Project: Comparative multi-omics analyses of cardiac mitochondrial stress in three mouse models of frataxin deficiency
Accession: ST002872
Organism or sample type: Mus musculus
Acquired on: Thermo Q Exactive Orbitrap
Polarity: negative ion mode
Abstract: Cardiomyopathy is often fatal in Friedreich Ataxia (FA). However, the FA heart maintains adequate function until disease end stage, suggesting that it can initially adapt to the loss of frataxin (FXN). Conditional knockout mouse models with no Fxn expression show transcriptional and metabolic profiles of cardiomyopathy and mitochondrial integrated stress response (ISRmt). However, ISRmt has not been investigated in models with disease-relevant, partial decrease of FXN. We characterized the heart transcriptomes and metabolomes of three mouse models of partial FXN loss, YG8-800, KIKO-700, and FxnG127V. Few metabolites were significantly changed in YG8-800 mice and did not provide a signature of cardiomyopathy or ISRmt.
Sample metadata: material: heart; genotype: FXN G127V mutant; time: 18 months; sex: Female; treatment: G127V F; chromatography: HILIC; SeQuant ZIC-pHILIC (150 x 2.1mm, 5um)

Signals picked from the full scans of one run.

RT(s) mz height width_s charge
630 999.107 6.2e5 13 -
630 811.587 1.9e5 19 2
631 249.022 4.6e7 14 1
631 125.010 8.8e6 16 1
631 499.051 7.0e6 13 1
631 624.065 2.3e6 13 1
631 749.079 1.8e6 12 1
631 874.093 1.2e6 13 1
631 374.036 5.7e5 13 -
631 145.055 3.2e5 9 -
631 936.601 2.8e5 13 1
632 124.013 1.4e6 16 -
632 270.076 8.0e5 14 1
632 250.020 4.0e5 15 -
633 124.011 2.7e6 12 -
633 79.957 1.8e6 6 -
633 123.971 9.1e5 12 -
633 124.021 3.6e5 7 -
633 249.032 2.2e5 14 -
634 145.062 5.6e7 17 1
634 146.065 3.1e6 15 1
634 127.051 1.9e6 17 1
634 125.035 2.1e5 21 -
634 214.048 2.0e5 14 -
637 145.056 3.5e5 7 -
638 145.057 3.2e5 6 -
638 119.976 2.7e5 11 -
640 128.035 9.7e6 103 1
640 138.019 2.4e5 161 -
641 89.024 8.1e6 6 -
641 117.019 1.3e6 12 -
644 74.025 2.6e6 5 -
644 134.895 1.0e6 23 -
644 136.891 3.5e5 24 -
645 119.976 4.5e5 11 -
645 468.139 3.0e5 11 1
646 787.115 4.7e5 11 1
646 181.038 3.0e5 11 -
646 181.966 2.3e5 15 -
646 308.098 2.2e5 8 -
646 208.986 1.9e5 22 -
647 171.066 1.0e6 11 1
647 379.101 9.5e5 11 1
647 101.024 7.0e5 36 -
647 133.014 2.5e5 21 -
647 294.083 2.5e5 10 -
649 74.025 7.5e6 6 -
649 135.030 7.5e5 19 1
649 179.056 3.5e5 13 -
649 166.029 3.0e5 15 -
649 127.076 1.9e5 12 -
650 131.046 7.7e6 12 1
650 662.101 1.7e6 13 1
650 113.036 6.9e5 12 1
651 195.051 2.4e7 13 1
651 129.019 2.1e6 24 1
651 191.020 2.0e6 23 -
651 173.009 1.5e6 19 1
651 698.078 1.4e6 11 1
651 540.053 9.2e5 12 1
651 209.030 3.6e5 23 -
651 167.023 2.1e5 10 -
652 74.025 7.8e6 7 1
652 226.996 1.4e6 21 1
652 125.001 6.5e5 12 -
652 576.030 4.8e5 12 1
652 202.978 4.8e5 10 -
652 348.087 4.7e5 13 1
652 161.057 4.1e5 12 -
652 146.046 3.9e5 16 -
653 208.934 1.0e6 11 -
653 225.099 9.5e5 10 1
653 154.062 6.9e5 16 1
653 210.931 4.8e5 10 -
653 122.025 2.9e5 153 -
655 377.085 1.7e6 12 1
655 318.076 4.8e5 10 1
655 112.999 4.1e5 196 -
655 130.957 2.9e5 13 -
656 165.040 5.5e6 12 1
656 96.970 2.2e6 22 -
656 214.048 1.5e6 11 1
656 99.009 3.1e5 24 -
656 213.077 2.3e5 11 -
657 104.035 3.6e6 14 1
657 75.009 7.9e5 31 -
657 98.967 7.6e5 22 -
657 145.014 5.1e5 21 1
657 80.917 4.6e5 12 -
657 228.993 4.4e5 21 -
657 78.919 4.4e5 12 -
657 161.009 2.1e5 21 -
658 88.004 1.3e6 68 -
658 210.065 1.1e6 8 1
658 305.045 5.2e5 21 1
658 254.014 4.5e5 7 -
658 424.033 3.8e5 8 1
658 421.035 2.1e5 11 1
659 174.088 6.8e6 19 1
659 256.012 4.6e5 8 -
